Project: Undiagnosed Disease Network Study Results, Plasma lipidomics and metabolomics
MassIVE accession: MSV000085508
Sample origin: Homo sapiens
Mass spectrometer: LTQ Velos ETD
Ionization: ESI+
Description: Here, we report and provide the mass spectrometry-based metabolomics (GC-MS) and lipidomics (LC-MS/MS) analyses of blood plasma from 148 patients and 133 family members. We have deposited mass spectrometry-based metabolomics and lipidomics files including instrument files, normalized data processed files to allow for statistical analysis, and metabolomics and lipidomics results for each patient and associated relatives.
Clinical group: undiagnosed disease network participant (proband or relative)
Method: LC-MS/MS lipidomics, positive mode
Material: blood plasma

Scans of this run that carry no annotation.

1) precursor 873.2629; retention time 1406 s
# WEAK
694.022	827.205	575.684	801.764	851.411	606.540	363.340
# MEDIUM
854.996	815.306	855.643	788.323	267.981	837.533	842.878	829.577	748.612	269.050	688.889	270.264
# VERY STRONG
813.533	812.563	814.497

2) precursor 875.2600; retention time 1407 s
# WEAK
845.254	528.329	849.720	750.583	795.644	857.602	692.630	600.365
# MEDIUM
184.099
# VERY STRONG
815.623	816.584

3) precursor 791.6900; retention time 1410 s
# WEAK
606.567	761.429
# MEDIUM
185.988	773.572	618.540
# STRONG
666.614	184.988
# VERY STRONG
183.959	667.577

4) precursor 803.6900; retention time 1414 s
# WEAK
186.037
# MEDIUM
785.644	784.656
# STRONG
185.014
# VERY STRONG
184.017

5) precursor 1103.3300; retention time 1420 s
# WEAK
311.096	163.060	240.075	221.084	225.043	313.094	281.052	312.098
# MEDIUM
207.067	223.063
# STRONG
238.079	239.075
# VERY STRONG
237.079

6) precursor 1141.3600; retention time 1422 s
# MEDIUM
950.955	1089.679
# STRONG
1021.428	1122.599	1025.289	1091.596	1105.772	1081.000	1096.440	823.911	1102.839	275.170	1056.372	1101.757	1052.558	1012.496
# VERY STRONG
1082.533	900.857	901.718	1038.296	1081.881	905.005

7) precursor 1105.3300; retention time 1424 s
# WEAK
207.068	313.094	311.097	241.072	209.065	149.045	312.098	207.033	281.051	221.083	225.046	224.062
# MEDIUM
240.077	223.064	163.060
# VERY STRONG
237.079	238.079	239.075

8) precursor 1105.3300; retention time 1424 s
# WEAK
237.029	1054.479	238.072	1056.689	834.119	239.025	832.182
# VERY STRONG
1056.058

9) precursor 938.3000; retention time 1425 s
# WEAK
311.097	221.083	223.064	207.069	163.060
# MEDIUM
239.075
# STRONG
238.079
# VERY STRONG
237.079

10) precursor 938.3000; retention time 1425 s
# WEAK
313.159	357.078	281.084	445.168	431.197	459.098	341.109	461.130	447.214	372.134
# MEDIUM
311.110	355.210	207.016	312.056	535.223	221.229	429.089	371.136	609.252
# STRONG
238.030	239.040
# VERY STRONG
237.074

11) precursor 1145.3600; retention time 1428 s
# STRONG
1084.845	1060.620	984.120	1056.863	1103.939	1030.010	900.516	1087.828	1130.733	461.040	534.471	659.451	1108.590	827.404	1000.667	696.625	923.037
# VERY STRONG
636.783	1086.784	1128.509	742.587	1127.716

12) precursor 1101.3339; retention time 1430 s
# WEAK
207.068	223.064	281.050	149.044
# MEDIUM
239.075	311.097	163.060
# STRONG
238.079
# VERY STRONG
237.079

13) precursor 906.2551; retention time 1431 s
# WEAK
295.103	344.976	418.995
# MEDIUM
207.032	400.983	266.998	415.036	285.009	184.073	239.095	326.965	475.001
# STRONG
359.028	149.044	429.088	225.042	299.061	147.065
# VERY STRONG
355.069	341.017	221.084	281.051

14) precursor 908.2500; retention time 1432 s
# STRONG
357.067	343.015	356.070	359.028	342.018	225.042	147.065	299.061	207.032	282.051	429.088	266.998	431.086	222.085	361.025	285.009	283.048
# VERY STRONG
221.084	341.017	355.069	281.051	149.045

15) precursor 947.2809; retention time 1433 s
# MEDIUM
852.382	865.673	838.882	784.550	574.436	798.701	573.724	929.553	339.991
# STRONG
897.487	813.126	910.648	548.620	837.578	862.813	707.614
# VERY STRONG
864.803	911.597	888.869	928.757	889.634	887.762

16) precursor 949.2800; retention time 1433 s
# MEDIUM
476.414	502.338	549.491
# STRONG
621.335	854.426	853.503	912.722	816.560	933.236	911.779	575.377	913.524	332.893	889.524	809.384	823.768	529.429	846.586
# VERY STRONG
863.739	888.475	864.678	890.627

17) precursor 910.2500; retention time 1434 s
# STRONG
223.080	342.017	283.048	147.065	361.025	222.085	431.086	358.067	225.042	282.052	344.015	207.032	359.033	266.998
# VERY STRONG
221.084	357.067	343.015	341.017	355.069	149.045	281.051	356.070

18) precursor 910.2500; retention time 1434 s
# WEAK
221.064	344.955
# MEDIUM
357.982	341.955	340.905	359.005	343.953	281.102	282.038	268.923	893.155	283.044	266.895
# STRONG
356.967	429.993	431.992	429.001	432.948	356.000	342.951	354.990
# VERY STRONG
430.997

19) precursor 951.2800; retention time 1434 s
# MEDIUM
654.501	446.252	890.474	933.598
# STRONG
862.850	869.529	864.335	728.840	599.796	895.890	811.847	932.404	918.489
# VERY STRONG
835.665	866.753	892.826	865.715	891.645	893.637	877.964	548.610	914.616

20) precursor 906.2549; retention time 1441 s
# MEDIUM
285.009	239.094	185.077	326.965	475.002	344.975	295.103
# STRONG
359.027	429.088	149.044	225.042	147.065	299.061	400.983	207.032	415.035	266.998
# VERY STRONG
355.069	341.017	184.073	221.084	281.050

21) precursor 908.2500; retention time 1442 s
# MEDIUM
400.983
# STRONG
357.066	342.017	356.070	359.027	147.065	225.042	299.060	207.032	222.084	283.047	285.009	282.051	266.998	184.073	429.087
# VERY STRONG
221.084	355.069	341.017	281.050	343.014	149.044

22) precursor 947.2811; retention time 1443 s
# MEDIUM
864.581	887.729	862.789	837.679	831.994	363.187	870.984	889.531	852.628	848.012	764.776	709.196	593.307	912.558	602.614
# STRONG
854.787	928.648	897.625	708.496	929.808
# VERY STRONG
815.750	911.685

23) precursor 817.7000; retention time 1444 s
# MEDIUM
186.020
# STRONG
185.014	799.583
# VERY STRONG
184.026

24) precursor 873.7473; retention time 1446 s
# MEDIUM
535.421	851.660	843.693	595.270	446.439	840.555
# STRONG
600.528	789.686	635.349	838.680	268.207	633.035	853.592	184.018	813.838
# VERY STRONG
815.688	599.557	856.589	837.736	814.547	854.732	855.515

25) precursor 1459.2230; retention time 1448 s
# MEDIUM
1261.431	1248.029	644.467	1450.964	1101.004	731.110	857.537	1440.406	1146.929	1073.190
# STRONG
1337.004	1411.222	1161.009	1234.988	1322.285	1441.844	1426.879	1425.732
# VERY STRONG
1322.993	1424.884	1248.979	1336.294

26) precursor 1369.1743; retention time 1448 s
# WEAK
1174.926	1160.949
# MEDIUM
1336.344	1353.031	1248.353
# STRONG
1248.971
# VERY STRONG
1337.021

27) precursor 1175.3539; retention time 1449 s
# WEAK
222.927	1120.128	1154.273	988.962	771.424	1014.681	488.411	526.965	343.126	813.544	881.332
# MEDIUM
238.078	239.077	223.064	207.070	311.096
# VERY STRONG
237.079

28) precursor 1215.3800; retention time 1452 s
# MEDIUM
866.810	469.424	1196.946	1167.721
# STRONG
1039.297	1130.106	1177.821	1154.435	1156.642	859.620	1155.940	837.882
# VERY STRONG
1157.901	1197.921	637.352

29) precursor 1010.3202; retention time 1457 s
# WEAK
429.021	280.970	459.025	681.113	340.999	445.068	206.932	755.076	903.142	295.038
# MEDIUM
311.030	354.941	371.043	607.092	385.083	533.067
# VERY STRONG
236.981

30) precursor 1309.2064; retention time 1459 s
# WEAK
1202.901	1027.018	1113.993	1292.158	1277.936	1186.978
# MEDIUM
1100.915	1188.023	1114.987
# STRONG
1188.946	1276.420	1293.106
# VERY STRONG
1277.055

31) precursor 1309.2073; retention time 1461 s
# WEAK
1291.175	1099.005	1202.042	1025.885
# MEDIUM
1275.282	1099.922	1186.884	1113.834
# STRONG
1291.990
# VERY STRONG
1275.939	1187.927

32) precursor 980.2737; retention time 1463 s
# WEAK
295.102	324.985	209.011
# MEDIUM
266.998	285.009	239.095	400.983	326.965	344.975	475.001
# STRONG
359.027	299.061	415.036	147.065	225.042	207.032	429.088
# VERY STRONG
281.051	341.017	221.084	355.069	149.044

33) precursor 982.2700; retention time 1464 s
# MEDIUM
266.998	239.095	416.035	417.033
# STRONG
147.065	225.042	359.027	299.060	343.015	282.050	207.032	357.067	342.017	356.069	283.047	415.035	222.085
# VERY STRONG
281.051	221.084	341.017	149.044	355.069

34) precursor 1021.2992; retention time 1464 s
# MEDIUM
936.731	903.388	725.479
# STRONG
963.679	672.545	1003.328	983.503	776.329	919.596	895.553	414.153	962.805
# VERY STRONG
984.472	971.547	960.411	1004.728	840.553

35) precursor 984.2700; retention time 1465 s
# MEDIUM
284.050
# STRONG
355.068	282.051	341.016	357.068	225.042	299.060	342.017	356.069	223.080	147.065	417.034	222.085	301.058	361.025	359.026	207.032
# VERY STRONG
221.084	281.050	149.044	343.015	283.047

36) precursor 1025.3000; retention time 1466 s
# WEAK
965.828
# MEDIUM
464.721	344.341	981.966	353.095	865.544	1007.443	619.567	978.418	998.154	995.531	798.184	907.532	715.356	611.312
# STRONG
909.457	681.364	743.434	890.651	951.554
# VERY STRONG
851.547	1009.370

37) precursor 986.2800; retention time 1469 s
# STRONG
430.046	284.048	343.104	358.064	508.075	359.028	343.992	429.056	285.026	434.092	355.051	356.091
# VERY STRONG
431.086	283.053	432.076	433.062	507.083	505.089	506.092	281.046	357.042	282.053

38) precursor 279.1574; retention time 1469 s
# VERY STRONG
149.023

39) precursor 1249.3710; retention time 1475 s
# WEAK
225.041	207.031	281.052	163.061	1073.175	1062.337	1145.849	146.074	476.915	864.840	373.306	669.519	461.506	854.374	104.085	634.680
# MEDIUM
238.079	239.075	207.067	223.062	311.095
# VERY STRONG
237.079

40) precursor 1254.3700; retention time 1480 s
# WEAK
1220.942	1203.428	981.284	982.479	983.372	980.398
# STRONG
1204.547
# VERY STRONG
1205.272

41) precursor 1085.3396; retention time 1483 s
# WEAK
311.097	221.084	281.050	163.060	225.042	207.031
# MEDIUM
239.075	207.068	223.063
# STRONG
238.079
# VERY STRONG
237.079

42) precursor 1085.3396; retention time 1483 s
# WEAK
757.288	505.173	373.166	372.133	356.125	459.138
# MEDIUM
239.144	311.182	355.148	371.125	312.221	429.163	831.234	313.174	267.125	357.080	1054.304	281.108	343.043	282.269
# STRONG
237.997
# VERY STRONG
237.060

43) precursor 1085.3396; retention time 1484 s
# WEAK
756.138	830.008	280.988	607.122	445.992
# MEDIUM
311.095	355.015	371.055	429.023	312.007	372.052	904.099	356.008	340.956	459.099	445.097	682.111	608.144	384.993	533.180
# STRONG
237.956
# VERY STRONG
236.964

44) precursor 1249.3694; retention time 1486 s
# WEAK
1233.384	905.298	1232.457	977.150	1142.952	1201.967	1214.708
# MEDIUM
1216.982	1129.096	978.941
# STRONG
1200.586
# VERY STRONG
1201.338

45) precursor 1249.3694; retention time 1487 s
# WEAK
1215.640	1128.146	904.441	903.610	977.476	978.365
# MEDIUM
1216.246
# VERY STRONG
1200.119

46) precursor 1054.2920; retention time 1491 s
# MEDIUM
416.037	300.062	360.029
# STRONG
356.070	299.061	225.042	147.065	282.051	207.032	342.018	415.035	359.027	266.999	285.009	222.084	400.984	239.094
# VERY STRONG
221.084	281.051	355.069	341.017	149.044

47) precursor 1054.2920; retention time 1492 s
# WEAK
324.986	167.055
# MEDIUM
239.095	326.965	429.088	344.975	475.004	295.102
# STRONG
299.061	149.044	415.036	225.043	147.065	207.032	359.028	266.999	285.009	400.983
# VERY STRONG
355.069	281.051	221.084	341.017

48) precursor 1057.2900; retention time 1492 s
# MEDIUM
300.061
# STRONG
147.065	225.042	357.067	299.060	342.018	222.084	343.015	283.048	266.999	207.031	359.028	285.008	239.094	415.035
# VERY STRONG
221.084	281.050	355.069	149.044	341.017	356.070	282.051

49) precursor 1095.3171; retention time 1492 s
# MEDIUM
1015.509
# STRONG
751.631	1038.731	1032.812	787.611	465.253	1022.662
# VERY STRONG
814.621	1075.854	749.928	1077.398	1083.650

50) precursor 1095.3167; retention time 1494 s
# MEDIUM
422.343	942.947	867.599
# STRONG
787.555	466.507	835.240	703.493	1044.599	1009.437	378.995	865.667	1078.107	978.109
# VERY STRONG
786.653	785.402	814.627	1074.737	430.312	750.571	813.689	715.728	995.418

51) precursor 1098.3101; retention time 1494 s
# MEDIUM
993.715	896.039	924.635
# STRONG
1080.640	1035.698	449.175	1040.047	608.901	898.729
# VERY STRONG
1077.799

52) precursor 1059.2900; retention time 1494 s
# STRONG
341.017	147.065	222.084	225.042	342.017	358.067	299.061	301.059	207.032	284.047	344.014	417.034
# VERY STRONG
221.084	281.051	149.044	357.067	283.048	355.069	356.069	343.015	282.051	223.080

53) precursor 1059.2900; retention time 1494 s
# MEDIUM
504.040	342.945	507.012	433.013	1042.132	267.017	341.042
# STRONG
282.998	431.010	280.989	429.982	431.997	281.975	505.013	505.989	429.021	359.010	283.951
# VERY STRONG
357.030	355.991	355.003	358.016

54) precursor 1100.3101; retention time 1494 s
# MEDIUM
905.155	1057.620	818.650	947.162	1060.842	435.473	745.781	1050.042	430.452	815.501	820.695	564.482	1070.936	1041.843
# STRONG
1061.728	1026.612	237.236	1081.811	355.112	284.003
# VERY STRONG
1051.308	1083.117

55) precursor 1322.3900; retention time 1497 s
# WEAK
977.105
# MEDIUM
1051.068
# STRONG
1272.589
# VERY STRONG
1273.247

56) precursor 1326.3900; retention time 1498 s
# WEAK
134.061	460.053	162.131	517.367	225.043
# MEDIUM
207.069	163.059	223.064	311.100	1059.016	312.099	541.943	187.098	554.772	761.469	267.017	464.147	756.824	151.041
# STRONG
238.079	239.075
# VERY STRONG
237.079

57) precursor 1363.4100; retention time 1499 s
# MEDIUM
1071.078	280.976	1307.760	1328.276
# STRONG
782.585	1345.218	1148.017	1206.856	1133.523	1246.767	1274.944	823.884
# VERY STRONG
1321.539	1319.036	1327.046	1296.391	1277.857	1301.609

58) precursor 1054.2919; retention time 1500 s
# MEDIUM
222.084	416.036	239.094	360.027	400.985	344.973
# STRONG
299.061	356.069	225.042	359.026	147.065	282.051	342.018	207.032	415.036	266.999	285.009
# VERY STRONG
281.050	221.084	355.069	341.017	149.044

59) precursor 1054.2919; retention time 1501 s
# WEAK
418.992	295.103	184.071
# MEDIUM
239.094	326.966	429.086	344.975	475.002
# STRONG
149.044	299.061	225.042	415.035	359.028	147.065	207.032	266.998	285.009	400.984
# VERY STRONG
355.069	281.050	221.084	341.017

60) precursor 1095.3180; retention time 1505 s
# MEDIUM
814.705	486.425	1077.059	689.440	820.188	931.360	789.580	1079.966	428.118	1014.100	978.509	1011.092	809.684
# STRONG
815.425	1075.761	787.546	786.544	1036.718	1038.011	1079.058	788.468
# VERY STRONG
1078.358

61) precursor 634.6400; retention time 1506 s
# WEAK
254.275	369.391
# MEDIUM
282.278	253.271	368.388	252.268	284.284	634.643
# STRONG
266.279	283.282	616.636
# VERY STRONG
265.271	264.268

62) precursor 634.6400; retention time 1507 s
# WEAK
282.250	368.356	369.352	603.592	284.246	614.701
# MEDIUM
604.578	283.238
# STRONG
265.216	264.230	266.213	615.646
# VERY STRONG
616.577

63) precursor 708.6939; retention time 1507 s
# WEAK
321.259	411.391	431.247	470.365	631.681	437.380	673.591	653.232	417.370	416.344	575.519	663.538
# MEDIUM
690.543	691.568	672.760	651.485	655.798	435.362	654.595
# STRONG
523.520
# VERY STRONG
650.602	632.622
